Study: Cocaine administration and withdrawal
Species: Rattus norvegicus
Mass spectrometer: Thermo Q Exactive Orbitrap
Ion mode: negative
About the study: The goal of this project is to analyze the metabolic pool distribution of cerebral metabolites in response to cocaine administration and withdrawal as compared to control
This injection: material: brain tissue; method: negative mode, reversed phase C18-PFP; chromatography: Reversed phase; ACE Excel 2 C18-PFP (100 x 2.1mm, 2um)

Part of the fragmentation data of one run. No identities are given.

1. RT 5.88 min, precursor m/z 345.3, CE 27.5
Mass	Abund
313.2	100
314.3	21
331.2	5

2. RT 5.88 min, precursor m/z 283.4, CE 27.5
Mass	Abund
83.0	7
135.0	12
159.1	11
174.1	22
187.2	7
189.2	14
199.2	13
240.1	10
243.0	7
255.1	7
264.2	30
265.2	93
266.1	25
283.3	100

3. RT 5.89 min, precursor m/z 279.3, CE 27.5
Mass	Abund
234.2	9
259.2	3
261.2	100
262.2	16
279.3	4

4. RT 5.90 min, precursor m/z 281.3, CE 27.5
Mass	Abund
190.1	6
209.4	9
235.4	3
237.3	11
238.4	4
248.3	9
249.1	4
251.0	6
260.8	4
262.2	37
263.3	100
264.3	17
266.2	4
281.3	79

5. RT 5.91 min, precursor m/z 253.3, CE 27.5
Mass	Abund
97.0	2
208.2	1
209.1	1
235.2	18
236.2	4
253.2	100

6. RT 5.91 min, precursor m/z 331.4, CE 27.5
Mass	Abund
313.2	100
314.3	25
331.2	5

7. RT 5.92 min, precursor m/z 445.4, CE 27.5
Mass	Abund
191.0	11
295.3	5
313.2	100
314.3	22
331.2	4
415.4	33
416.3	11
427.4	12
428.4	4

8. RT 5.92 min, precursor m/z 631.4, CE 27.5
Mass	Abund
255.3	17
281.2	50
282.3	23
291.2	22
365.2	100
366.4	16
570.5	59
571.5	25
588.4	44
589.5	17
611.6	26
612.6	19
613.6	21
629.6	22

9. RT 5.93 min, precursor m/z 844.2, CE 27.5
Mass	Abund
697.5	46
723.5	97
724.5	21
767.1	5
767.7	10
780.4	4
782.5	100
792.5	12
793.7	6

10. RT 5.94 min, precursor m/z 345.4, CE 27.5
Mass	Abund
313.3	100
314.3	23
331.3	5

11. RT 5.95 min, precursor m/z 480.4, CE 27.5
Mass	Abund
408.5	13
409.3	100
423.5	11
424.3	68
425.3	10
437.3	4

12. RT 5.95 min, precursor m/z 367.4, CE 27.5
Mass	Abund
274.2	8
292.2	6
310.2	100
311.1	25
324.3	6
325.2	7
334.3	7
339.2	18
349.4	74
350.4	26
351.3	36
352.4	17
353.3	20
367.3	7

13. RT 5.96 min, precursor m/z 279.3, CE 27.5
Mass	Abund
234.0	5
260.2	4
261.2	100
262.2	12
279.2	4

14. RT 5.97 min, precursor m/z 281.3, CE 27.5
Mass	Abund
108.9	4
189.1	11
211.1	4
237.0	9
238.1	3
244.3	5
248.0	4
249.2	4
253.3	9
262.1	100
263.2	85
264.2	15
265.1	4
281.3	78

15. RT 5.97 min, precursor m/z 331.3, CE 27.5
Mass	Abund
313.3	100
314.3	23
331.3	4

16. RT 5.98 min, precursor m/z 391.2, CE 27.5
Mass	Abund
299.2	100
317.2	44

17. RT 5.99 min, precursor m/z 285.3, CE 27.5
Mass	Abund
83.0	4
123.1	6
135.2	4
137.0	4
149.1	4
159.1	9
161.1	9
174.0	91
175.1	10
189.1	12
201.1	20
265.1	11
267.2	100
268.3	20

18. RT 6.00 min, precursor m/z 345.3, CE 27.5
Mass	Abund
313.2	100
314.3	23
331.2	5

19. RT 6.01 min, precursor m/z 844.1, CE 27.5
Mass	Abund
695.3	6
697.5	36
721.5	3
723.4	88
724.4	19
767.3	14
768.4	7
769.4	5
779.3	3
780.3	7
782.6	100
792.4	17
793.6	5

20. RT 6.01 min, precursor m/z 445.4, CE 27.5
Mass	Abund
191.0	10
295.2	5
313.3	100
314.3	21
331.3	3
415.4	34
416.4	10
427.3	13
428.3	5

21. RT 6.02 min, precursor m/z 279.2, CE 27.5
Mass	Abund
259.2	5
261.1	100
262.3	13
279.2	3

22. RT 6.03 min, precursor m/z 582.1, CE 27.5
Mass	Abund
435.3	100
461.3	5

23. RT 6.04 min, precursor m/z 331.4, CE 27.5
Mass	Abund
313.4	100
314.4	21
331.4	5

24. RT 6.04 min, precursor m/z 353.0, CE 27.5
Mass	Abund
235.1	23
279.1	39
294.9	33
309.2	26
311.3	16
319.9	16
320.9	17
324.5	24
335.1	21
336.3	94
337.3	100
338.3	24
347.2	23
350.1	16

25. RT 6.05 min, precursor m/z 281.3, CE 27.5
Mass	Abund
235.3	9
237.1	5
249.2	6
260.3	5
261.6	16
262.3	100
263.2	44
264.5	6
265.2	4
281.2	46

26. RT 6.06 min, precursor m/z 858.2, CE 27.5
Mass	Abund
285.3	4
305.3	4
391.3	8
553.5	12
571.4	4
709.3	25
710.4	11
735.4	32
736.5	24
737.5	4
779.5	6
780.4	3
794.4	100
795.4	40

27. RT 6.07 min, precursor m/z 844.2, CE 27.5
Mass	Abund
697.6	39
723.5	100
724.4	26
767.3	16
768.5	5
780.5	6
782.0	18
782.6	86
792.4	9

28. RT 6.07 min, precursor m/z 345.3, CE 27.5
Mass	Abund
313.3	100
314.3	20
331.2	5

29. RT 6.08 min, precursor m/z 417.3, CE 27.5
Mass	Abund
325.2	44
343.2	100

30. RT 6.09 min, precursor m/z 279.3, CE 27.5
Mass	Abund
234.3	8
247.1	3
260.3	5
261.2	100
262.3	15
279.2	4

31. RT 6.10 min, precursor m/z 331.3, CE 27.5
Mass	Abund
313.3	100
314.3	23
331.3	4

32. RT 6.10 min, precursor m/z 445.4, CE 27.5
Mass	Abund
191.0	9
295.3	6
313.3	100
314.3	23
331.4	3
415.3	33
416.4	11
427.5	13
428.4	5

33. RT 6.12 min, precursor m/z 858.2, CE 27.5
Mass	Abund
283.2	5
419.3	4
553.4	4
581.4	8
709.5	26
710.3	7
735.5	40
736.4	29
737.5	5
779.3	7
780.6	5
782.1	4
794.5	100
795.5	43

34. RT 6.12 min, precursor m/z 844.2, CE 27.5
Mass	Abund
697.4	38
723.4	100
724.4	19
767.5	12
768.5	4
780.2	4
781.1	3
782.5	88
792.5	6

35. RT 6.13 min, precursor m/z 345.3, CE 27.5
Mass	Abund
313.2	100
314.4	23
331.2	5

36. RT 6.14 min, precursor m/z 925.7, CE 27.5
Mass	Abund
487.1	9
494.3	4
663.2	36
664.2	8
764.5	3
837.2	100
838.1	24
863.6	5
894.6	4
903.4	6
904.1	4

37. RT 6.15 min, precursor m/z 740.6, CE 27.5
Mass	Abund
279.3	92
280.4	19
281.2	100
282.3	11
476.3	11
477.7	3
478.3	12
723.7	3

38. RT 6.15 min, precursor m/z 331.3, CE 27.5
Mass	Abund
313.3	100
314.3	15
331.2	3

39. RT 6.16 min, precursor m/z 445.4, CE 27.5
Mass	Abund
191.0	10
295.3	4
313.3	100
314.3	22
415.4	32
416.3	10
427.3	14
428.3	4

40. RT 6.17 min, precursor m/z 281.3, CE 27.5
Mass	Abund
155.5	5
183.4	5
212.1	3
219.0	2
237.2	4
245.1	3
249.0	3
262.2	37
263.2	71
264.3	14
265.9	4
281.3	100

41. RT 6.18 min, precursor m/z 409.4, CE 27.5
Mass	Abund
335.2	100
336.2	23
349.3	3
352.3	4
391.3	14
392.3	3

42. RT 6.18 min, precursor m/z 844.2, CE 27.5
Mass	Abund
377.3	4
697.5	32
723.5	100
724.5	22
767.2	18
768.3	4
780.5	6
782.6	92

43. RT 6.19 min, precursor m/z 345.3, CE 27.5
Mass	Abund
313.3	100
314.3	20
331.3	5

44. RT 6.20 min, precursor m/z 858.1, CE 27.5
Mass	Abund
578.6	3
676.4	3
709.4	24
710.5	14
735.5	30
736.5	20
769.1	4
779.5	7
780.6	9
794.4	100
795.5	26
796.4	4
804.3	3

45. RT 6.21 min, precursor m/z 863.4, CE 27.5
Mass	Abund
419.5	19
455.8	28
536.4	17
540.2	100
581.3	40
690.3	30
708.3	64
775.6	37
810.6	24
822.3	38
823.5	58
824.2	56
832.9	19
845.7	40

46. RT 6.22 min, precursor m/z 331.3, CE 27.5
Mass	Abund
313.3	100
314.2	19
331.3	3

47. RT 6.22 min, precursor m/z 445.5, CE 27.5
Mass	Abund
191.0	10
295.3	5
313.3	100
314.2	19
415.3	33
416.3	10
427.4	12
428.3	4

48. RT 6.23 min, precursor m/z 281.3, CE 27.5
Mass	Abund
95.0	5
97.0	6
155.2	3
222.1	4
237.0	7
249.1	5
251.1	4
253.2	10
261.4	22
262.4	29
263.1	92
264.3	8
265.2	4
281.3	100

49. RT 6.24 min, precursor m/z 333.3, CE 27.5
Mass	Abund
314.2	100
315.3	20

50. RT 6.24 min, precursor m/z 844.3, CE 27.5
Mass	Abund
697.4	27
723.4	75
724.4	17
767.6	10
782.5	100
799.3	5

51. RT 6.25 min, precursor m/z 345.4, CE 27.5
Mass	Abund
313.3	100
314.3	20
331.2	5

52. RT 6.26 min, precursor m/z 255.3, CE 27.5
Mass	Abund
113.1	2
173.1	2
189.9	2
210.2	3
211.1	10
212.1	2
217.1	4
223.2	7
224.0	2
224.8	8
236.4	6
237.2	26
238.2	12
255.3	100

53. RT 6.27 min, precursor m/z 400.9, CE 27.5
Mass	Abund
294.9	90
295.9	4
400.9	100

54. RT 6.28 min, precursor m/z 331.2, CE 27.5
Mass	Abund
224.9	3
313.2	100
314.3	24
331.2	5

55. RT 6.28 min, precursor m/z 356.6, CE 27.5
Mass	Abund
189.0	4
205.1	4
294.9	100
311.0	16
312.1	39
312.8	46
328.2	4
335.0	3
337.0	6

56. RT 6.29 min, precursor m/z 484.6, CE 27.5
Mass	Abund
401.1	4
441.0	100
441.9	3
462.9	3

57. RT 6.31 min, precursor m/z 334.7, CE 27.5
Mass	Abund
294.9	100
295.9	4

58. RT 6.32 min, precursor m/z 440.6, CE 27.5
Mass	Abund
334.9	8
378.6	10
396.9	5
400.9	100
402.0	4
417.6	4
431.0	6

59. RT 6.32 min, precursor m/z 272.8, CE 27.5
Mass	Abund
228.8	100

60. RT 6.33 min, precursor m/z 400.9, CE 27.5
Mass	Abund
294.9	84
295.9	5
377.9	7
386.9	5
400.9	100
